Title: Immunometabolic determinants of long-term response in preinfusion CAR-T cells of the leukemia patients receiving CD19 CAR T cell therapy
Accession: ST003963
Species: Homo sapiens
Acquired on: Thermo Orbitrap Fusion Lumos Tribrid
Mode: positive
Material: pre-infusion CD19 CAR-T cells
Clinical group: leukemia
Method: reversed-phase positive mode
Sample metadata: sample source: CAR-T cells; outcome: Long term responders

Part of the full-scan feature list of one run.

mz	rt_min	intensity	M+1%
130.0079	0.82	7.1e5	-
111.0119	0.82	6.4e5	-
125.0364	0.82	5.3e5	-
147.0139	0.82	4.2e5	-
374.0810	0.82	4.2e5	-
184.9697	0.82	3.9e5	-
124.0243	0.82	3.6e5	-
120.0236	0.82	3.5e5	-
120.9808	0.82	2.9e5	-
148.9760	0.82	2.6e5	-
208.9547	0.82	2.5e5	-
131.0200	0.82	2.4e5	-
134.9868	0.82	2.3e5	-
242.9476	0.82	2.2e5	-
148.0186	0.82	2.1e5	-
192.9845	0.82	1.8e5	-
158.0298	0.82	1.8e5	-
182.9025	0.83	4.7e5	-
149.9528	0.83	1.7e5	-
112.0868	0.84	8.6e5	-
268.9607	0.84	5.1e5	-
130.0862	0.84	3.3e5	-
124.0869	0.84	1.8e5	-
318.9376	0.85	1.4e6	-
386.9250	0.85	1.1e6	-
590.8871	0.85	1.0e6	-
454.9124	0.85	1.0e6	-
522.8996	0.85	9.3e5	-
147.1129	0.85	5.5e5	-
266.9275	0.85	4.0e5	-
832.8207	0.86	1.3e6	-
356.9089	0.86	1.1e6	-
220.9346	0.86	9.5e5	-
930.8231	0.86	7.9e5	-
998.8100	0.86	6.6e5	-
742.8389	0.86	4.6e5	-
140.0681	0.86	1.4e6	-
827.8417	0.86	1.4e6	-
895.8285	0.86	1.4e6	56
861.8347	0.86	1.3e6	68
